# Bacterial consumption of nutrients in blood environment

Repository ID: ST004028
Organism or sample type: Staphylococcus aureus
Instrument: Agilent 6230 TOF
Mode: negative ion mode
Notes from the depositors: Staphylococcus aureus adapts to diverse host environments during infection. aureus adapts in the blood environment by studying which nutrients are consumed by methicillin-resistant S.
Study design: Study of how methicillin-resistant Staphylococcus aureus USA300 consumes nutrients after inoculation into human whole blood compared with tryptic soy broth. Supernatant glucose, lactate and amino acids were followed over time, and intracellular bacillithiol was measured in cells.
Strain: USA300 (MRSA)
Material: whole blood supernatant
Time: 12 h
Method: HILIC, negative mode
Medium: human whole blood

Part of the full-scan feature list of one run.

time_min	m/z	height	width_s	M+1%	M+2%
1.41	179.054	3.4e5	5	-	-
1.41	202.093	1.4e5	8	14	-
1.41	167.019	1.4e5	4	-	-
1.41	209.030	1.1e5	14	-	-
1.41	92.927	7.8e4	13	-	-
1.41	348.132	6.7e4	5	-	-
1.41	188.985	5.0e4	8	-	-
1.41	302.014	4.7e4	11	-	-
1.41	160.840	3.9e4	7	-	-
1.41	162.837	3.9e4	6	-	-
1.42	226.012	1.9e5	5	-	-
1.42	222.789	1.4e5	5	-	-
1.42	266.739	1.2e5	5	-	-
1.42	268.737	1.1e5	5	-	-
1.42	243.059	1.1e5	11	-	-
1.42	224.787	1.0e5	5	-	-
1.42	201.031	1.0e5	5	-	-
1.42	220.790	7.5e4	5	-	-
1.42	359.049	6.4e4	17	18	-
1.42	207.014	5.9e4	10	-	-
1.42	180.834	5.9e4	7	-	-
1.42	85.029	5.8e4	9	-	-
1.42	94.924	5.6e4	12	-	-
1.42	264.741	4.6e4	5	-	-
1.42	377.056	3.7e4	6	-	-
1.42	270.736	3.7e4	5	-	-
1.44	287.994	8.0e4	4	-	-
1.44	138.974	6.7e4	7	-	-
1.44	169.832	5.8e4	9	-	-
1.44	479.115	4.8e4	5	-	-
1.44	238.982	4.6e4	8	-	-
1.44	167.835	3.8e4	8	-	-
1.46	355.053	6.4e4	9	-	-
1.46	214.781	5.5e4	5	-	-
1.46	216.779	4.6e4	5	-	-
1.47	170.831	3.8e6	4	6	81
1.47	168.835	2.4e6	4	-	-
1.47	174.827	1.5e6	4	-	-
1.47	232.832	2.8e5	4	-	-
1.47	230.835	2.4e5	4	-	-
1.47	234.829	1.9e5	4	-	-
1.47	330.809	1.5e5	4	-	-
1.47	328.812	1.2e5	4	-	-
1.47	332.807	1.1e5	4	-	-
1.47	236.828	8.1e4	4	-	-
1.47	398.864	6.1e4	4	-	-
1.47	402.859	5.2e4	4	-	-
1.47	296.826	3.7e4	4	-	-
1.49	132.946	1.3e6	19	-	-
1.49	132.867	3.8e5	10	-	-
1.49	341.038	6.1e4	9	21	-
1.49	154.928	5.1e4	5	-	-
1.51	134.942	5.1e5	20	-	-
1.51	112.936	1.2e5	6	-	-
1.51	277.032	1.0e5	9	-	-
1.51	117.053	5.8e4	5	-	-
1.51	131.070	4.5e4	8	-	-
1.51	153.029	4.3e4	3	-	-
1.51	263.020	4.0e4	7	-	-
1.52	254.069	1.7e6	4	11	6
1.52	352.046	9.7e5	5	11	7
1.52	166.016	5.6e5	4	-	-
1.52	167.021	3.4e5	8	-	-
1.52	422.097	3.0e5	4	-	-
1.52	346.080	2.0e5	4	28	-
1.52	202.996	1.8e5	7	8	37
1.52	210.962	1.8e5	17	-	-
1.52	334.045	1.6e5	4	-	-
1.52	103.003	1.3e5	4	-	-
1.52	200.980	1.2e5	5	-	-
1.52	140.994	1.0e5	5	-	-
1.52	87.008	8.7e4	6	-	-
1.52	254.980	7.9e4	12	-	-
1.52	105.018	7.5e4	5	-	-
1.52	358.046	7.1e4	4	-	-
1.52	225.003	6.9e4	5	-	-
1.52	94.980	6.7e4	4	-	-
1.52	434.132	5.9e4	3	-	-
1.52	168.018	5.6e4	4	-	-
1.52	117.017	5.5e4	5	-	-
1.52	482.933	4.7e4	8	-	-
1.52	491.230	4.3e4	9	27	-
1.52	1055.889	4.2e4	12	-	-
1.52	161.043	3.5e4	3	-	-
1.52	505.245	3.4e4	7	-	-
1.52	512.154	3.3e4	5	-	-
1.54	263.993	6.6e5	5	-	-
1.54	335.048	4.1e5	8	21	-
1.54	222.967	3.9e5	5	-	-
1.54	323.014	1.3e5	6	14	-
1.54	192.956	1.2e5	5	-	-
1.54	479.191	4.6e4	10	-	-
1.54	493.210	4.2e4	8	31	-
1.54	514.282	4.0e4	4	-	-
1.56	264.996	4.3e5	8	16	-
1.56	433.025	2.0e5	5	17	-
1.56	580.909	1.8e5	8	8	-
1.57	362.973	7.8e5	6	9	3
1.57	460.950	3.7e5	7	8	3
1.57	678.886	8.7e4	7	10	-
1.61	176.935	9.3e4	19	-	-
1.61	318.883	7.2e4	17	-	-
1.62	187.001	3.6e5	8	5	4
1.62	89.023	2.8e5	9	4	-
1.62	124.998	1.4e5	9	5	31
1.62	1017.970	4.9e4	11	24	-
1.64	292.922	5.4e6	15	1	3
1.64	194.945	3.0e6	17	-	-
1.64	96.969	1.2e6	23	-	-
1.64	512.822	2.6e5	14	7	17
1.64	78.958	1.9e5	19	-	-
1.64	510.857	1.3e5	15	-	-
1.64	488.876	7.9e4	11	-	-
1.64	196.947	5.8e4	16	-	-
1.64	210.912	5.1e4	12	-	-
1.64	416.860	3.9e4	14	-	-
1.66	390.899	6.3e5	13	1	4
1.66	610.798	2.4e5	12	6	8
1.66	412.881	1.9e5	32	-	-
1.66	867.086	3.7e4	9	-	-
1.66	514.110	3.6e4	14	-	-
1.66	526.832	3.4e4	17	-	-
1.67	144.922	1.2e5	12	-	-
1.67	649.151	7.3e4	10	28	-
1.67	769.109	5.0e4	9	26	-
1.72	551.174	4.5e5	9	26	7
1.72	250.971	7.3e4	22	-	-
1.74	191.018	5.4e6	12	8	2
1.74	149.008	2.1e5	9	-	-
1.74	306.937	7.6e4	13	-	-
1.74	175.029	6.9e4	8	-	-
1.74	111.005	6.9e4	6	-	-
1.74	261.036	6.1e4	6	-	-
1.74	650.230	4.7e4	9	35	-
1.74	432.855	3.7e4	8	-	-
1.74	174.038	3.4e4	6	-	-
1.76	294.004	9.4e5	10	9	7
1.76	199.036	7.1e5	6	7	38
1.76	119.034	1.5e5	8	6	-
1.76	155.009	1.3e5	11	8	-
1.76	254.912	1.1e5	10	-	-
1.76	334.881	8.1e4	9	-	-
1.76	352.889	8.0e4	9	-	-
1.76	452.107	6.4e4	11	-	-
1.76	272.923	5.6e4	8	-	-
1.76	105.018	5.5e4	7	-	-
1.76	489.958	5.4e4	10	-	-
1.76	391.982	4.7e4	10	-	-
1.76	256.913	4.6e4	9	-	-
1.76	336.887	4.5e4	18	-	-
1.76	196.893	4.5e4	10	-	-
1.76	152.993	4.4e4	21	-	-
1.76	487.205	4.2e4	12	-	-
1.76	147.062	4.0e4	7	-	-
1.76	183.039	3.9e4	7	-	-
1.76	217.020	3.9e4	10	-	-
1.76	238.919	3.8e4	21	-	-
1.76	609.916	3.6e4	14	-	-
1.76	388.061	3.6e4	9	-	-
1.77	409.144	1.2e6	19	21	8
1.77	423.160	1.0e6	19	23	9
1.77	196.027	7.1e5	9	8	7
1.77	311.167	5.8e5	15	21	7
1.77	325.182	4.6e5	15	22	8
1.77	252.986	1.6e5	13	-	-
1.77	339.198	1.5e5	15	24	9
1.77	511.940	7.5e4	15	-	-
1.77	393.068	6.7e4	8	-	-
1.77	208.959	6.2e4	17	-	-
1.77	157.021	5.7e4	6	-	-
1.77	753.233	5.6e4	13	37	-
1.79	297.151	2.3e5	15	20	7
1.79	307.005	8.8e4	22	-	-
1.79	177.038	4.5e4	13	-	-
1.79	475.222	4.4e4	13	-	-
1.81	395.128	4.9e5	18	20	8
1.81	437.175	3.8e5	19	24	9
1.81	135.028	2.0e5	20	-	-
1.81	304.991	5.6e4	17	25	-
1.81	733.146	3.7e4	11	-	-
1.82	128.034	2.0e5	10	-	-
1.82	164.010	1.8e5	10	-	-
1.82	207.012	8.0e4	18	13	-
1.82	133.990	7.3e4	18	-	-
1.82	275.018	6.6e4	13	-	-
1.82	635.170	5.5e4	12	25	-
1.82	288.998	5.4e4	19	-	-
1.82	461.215	5.3e4	12	-	-
1.82	187.011	4.4e4	5	-	-
1.84	233.018	2.7e5	13	-	-
1.84	132.867	7.9e4	17	-	-
1.84	138.970	6.6e4	26	-	-
1.84	447.203	5.2e4	13	24	-
1.84	237.984	3.8e4	44	-	-
1.86	226.011	3.1e5	10	-	-
1.86	195.809	4.1e4	12	-	-
1.87	197.806	5.0e4	12	-	-
1.87	630.816	5.0e4	32	-	-
1.87	225.008	3.5e4	9	-	-
1.89	192.956	3.8e4	13	-	-
1.89	535.220	3.4e4	17	39	-
1.91	352.046	2.9e5	12	13	-
1.91	222.967	9.5e4	13	-	-
1.92	254.069	5.4e5	13	11	6
1.92	124.989	1.4e5	14	-	-
1.92	210.963	1.0e5	10	-	-
1.92	287.994	7.9e4	20	-	-
1.92	1055.894	6.1e4	105	-	-
1.92	211.009	5.3e4	13	-	-
1.92	521.207	4.1e4	17	-	-
1.94	166.015	2.6e5	11	-	-
1.94	263.993	2.1e5	7	-	-
1.96	592.235	4.6e4	11	32	-
2.01	209.028	8.9e4	27	11	-
2.02	190.017	3.5e4	13	-	-
2.04	355.054	1.3e5	8	14	-
2.04	257.076	8.2e4	8	-	-
2.04	483.114	6.2e4	10	-	-
2.04	171.006	5.6e4	10	-	-
2.04	583.269	4.9e4	9	42	18
2.04	314.905	4.9e4	35	-	-
2.05	243.060	1.7e5	7	15	-
2.05	341.038	1.1e5	9	-	-
2.05	569.254	7.5e4	10	40	15
2.05	217.044	5.6e4	8	-	-
2.05	165.037	5.1e4	12	-	-
2.05	555.238	5.0e4	11	36	16
2.07	179.054	1.3e5	14	-	-
2.07	364.056	8.3e4	12	19	-
2.09	460.950	9.5e4	13	9	-
2.10	362.973	3.2e5	13	8	-
2.10	264.996	2.7e5	12	8	-
2.10	580.909	9.9e4	10	8	-
2.10	277.031	8.8e4	15	11	-
2.10	482.932	3.8e4	10	-	-
2.12	335.048	2.6e5	8	16	5
2.12	167.019	1.7e5	12	7	-
2.12	433.025	8.4e4	9	17	-
2.14	491.230	1.3e5	15	26	-
2.14	505.245	9.8e4	19	31	68
2.14	477.215	6.3e4	18	28	-
2.14	202.997	5.2e4	11	-	-
2.14	519.255	3.8e4	19	29	-
2.15	479.197	1.5e5	13	30	11
2.15	493.216	1.4e5	13	28	-
2.15	465.180	6.0e4	13	29	-
2.15	359.048	4.3e4	11	-	-
2.17	115.919	3.9e4	35	-	-
2.19	144.922	3.8e5	35	-	-
2.20	292.034	6.3e4	6	-	-
2.20	293.024	5.8e4	18	-	-
2.20	699.187	3.9e4	16	42	13
2.22	417.937	5.5e4	16	-	-
2.25	249.014	1.0e5	7	-	-
2.25	444.975	6.5e4	9	-	-
2.25	195.046	4.6e4	22	-	-
2.27	124.006	3.2e5	10	-	-
2.27	221.982	2.0e5	11	-	-
2.27	145.922	5.3e4	36	-	-
2.37	551.175	7.3e4	13	27	-
2.44	159.969	4.1e5	64	-	-
2.44	199.036	1.9e5	9	8	37
2.44	135.969	1.7e5	128	-	-
2.44	124.984	1.5e5	36	-	-
2.44	226.055	1.1e5	8	-	-
2.44	487.129	7.5e4	18	31	52
2.44	501.145	5.8e4	18	-	-
2.44	771.500	5.4e4	23	53	24
2.44	234.988	5.3e4	172	15	-
2.44	237.981	4.2e4	30	-	-
2.44	182.032	3.5e4	12	-	-
2.44	473.117	3.5e4	20	33	49
2.45	311.167	6.2e5	66	20	7
2.45	325.183	5.0e5	31	21	7
2.45	297.151	2.4e5	27	19	7
2.45	339.198	1.6e5	28	25	9
2.45	175.980	8.8e4	87	-	-
2.45	785.516	4.3e4	22	57	24
2.47	982.989	3.0e5	125	22	5
2.47	196.899	9.0e4	9	-	-
2.49	292.922	1.2e6	21	-	-
2.49	409.144	1.1e6	22	21	8
2.49	423.160	8.6e5	22	22	9
2.49	395.128	4.2e5	22	18	8
2.49	437.175	3.1e5	22	23	-
2.49	412.881	1.6e5	35	-	-
2.49	231.933	7.3e4	87	20	-
2.49	630.816	7.0e4	34	-	-
2.49	510.858	6.5e4	26	-	-
2.49	532.839	4.9e4	48	-	-
2.49	250.971	4.1e4	18	-	-
2.49	304.990	3.6e4	22	-	-
2.50	390.895	7.5e4	17	-	-
2.54	215.031	8.5e4	27	10	38
2.54	294.925	3.4e4	22	-	-
2.55	194.944	7.5e5	36	-	-
2.57	578.284	4.5e4	11	33	-
2.60	576.269	4.4e4	11	30	-
2.64	1065.925	6.1e4	94	-	-
2.65	294.004	2.0e5	20	10	8
2.67	574.253	4.1e4	11	30	-
2.70	550.253	3.9e4	11	34	15
2.77	196.027	1.6e5	23	10	9
2.77	621.228	4.4e4	13	33	-
2.79	314.904	5.1e4	53	-	-
2.79	523.252	3.5e4	14	26	-
2.80	551.079	3.7e4	11	-	-
2.82	453.102	6.0e4	13	17	-
2.84	391.101	5.1e4	14	19	42
2.95	196.927	4.3e4	25	-	-
3.02	61.988	3.5e6	115	-	-
3.05	197.806	4.6e4	47	-	-
3.05	195.809	3.8e4	48	-	-
3.12	132.867	5.4e4	86	-	-
3.14	153.867	9.9e4	60	-	-
3.22	182.030	7.8e4	68	-	-
3.24	155.864	6.9e4	74	-	-
3.27	124.006	8.4e4	13	-	-
3.27	221.979	5.5e4	9	-	-
3.32	136.944	6.8e4	101	-	-
3.35	136.890	1.5e5	80	-	-
3.40	135.894	5.2e4	77	-	-
3.44	539.137	7.6e4	17	22	39
3.44	237.960	5.3e4	22	-	-
3.44	549.166	3.7e4	17	31	-
3.45	134.893	4.1e5	78	-	-
3.45	601.138	4.9e4	18	-	-
3.50	192.030	4.2e4	12	-	-
3.55	255.029	3.4e4	14	-	-
3.57	495.302	1.6e5	78	37	40
3.60	522.321	1.1e5	67	39	12
3.60	762.472	3.6e4	37	-	-
3.67	161.966	8.8e4	114	-	-
3.67	735.453	4.6e4	49	50	45
3.74	237.953	7.4e4	42	-	-
3.77	242.051	6.6e4	17	-	-
3.77	217.029	4.4e4	19	12	-
3.79	215.030	1.3e5	19	-	-
3.79	239.944	7.5e4	77	-	-
3.79	221.953	5.5e4	76	-	-
3.79	598.515	3.7e4	56	-	-
3.79	216.924	3.5e4	119	-	-
3.80	294.898	7.3e4	57	-	-
3.80	570.134	4.2e4	18	31	-
3.82	219.958	3.9e4	100	-	-
3.85	192.939	5.1e4	99	-	-
3.87	292.912	1.4e5	39	-	-
3.90	319.917	6.4e4	47	-	-
3.90	276.909	5.1e4	74	-	-
3.92	317.921	4.2e4	42	-	-
3.95	214.921	8.8e4	55	-	-
4.00	196.931	6.5e4	74	-	-
4.02	514.323	8.0e4	12	29	7
4.04	487.304	1.9e5	12	29	39
4.09	228.983	6.3e4	376	-	-
4.12	826.558	1.0e5	17	54	-
4.12	816.529	4.6e4	17	53	-
4.19	213.964	6.0e4	65	-	-
4.22	828.572	4.1e4	26	50	-
4.25	194.966	6.0e4	35	-	-
4.29	292.922	1.2e5	8	-	-
4.29	194.935	9.0e4	35	12	-
4.29	214.953	5.4e4	55	-	-
4.34	126.986	6.7e4	67	-	-
4.35	792.529	4.3e4	24	48	-
4.40	212.963	7.4e5	69	-	-
4.40	144.976	5.2e5	69	-	-
4.40	142.977	4.4e5	151	6	-
4.40	98.971	1.4e5	69	-	-
4.40	100.967	8.9e4	62	-	-
4.42	802.558	1.1e5	24	47	17
4.45	145.976	3.9e4	68	-	-
4.45	119.946	3.6e4	69	-	-
4.47	140.985	4.1e4	104	11	-
4.50	208.938	4.4e4	79	-	-
4.54	311.037	6.7e4	9	15	11
4.57	354.916	6.3e4	56	-	-
4.57	267.010	5.3e4	13	-	-
4.59	274.942	1.5e5	56	14	-
4.62	210.968	1.0e6	58	9	-
4.62	146.968	2.7e5	70	-	-
4.62	272.950	2.1e5	36	14	-
4.62	93.007	8.0e4	91	-	-
4.62	352.922	6.4e4	32	-	-
4.69	292.932	1.5e5	28	-	-
4.74	132.029	1.7e5	7	6	-
4.74	779.206	5.3e4	11	31	12
4.74	263.070	5.1e4	8	-	-
4.74	136.884	4.0e4	27	-	-
4.75	701.190	1.7e5	8	29	38
4.75	355.135	1.1e5	5	-	-
4.75	711.219	9.8e4	10	28	10
4.75	370.913	7.3e4	27	19	41
4.75	281.027	4.6e4	13	-	-
4.75	368.918	3.8e4	24	23	-
4.75	665.213	3.6e4	10	30	-
4.77	290.940	2.7e5	30	14	-
4.77	328.116	1.7e5	6	-	-
4.77	288.945	1.2e5	22	14	-
4.77	406.132	9.6e4	5	-	-
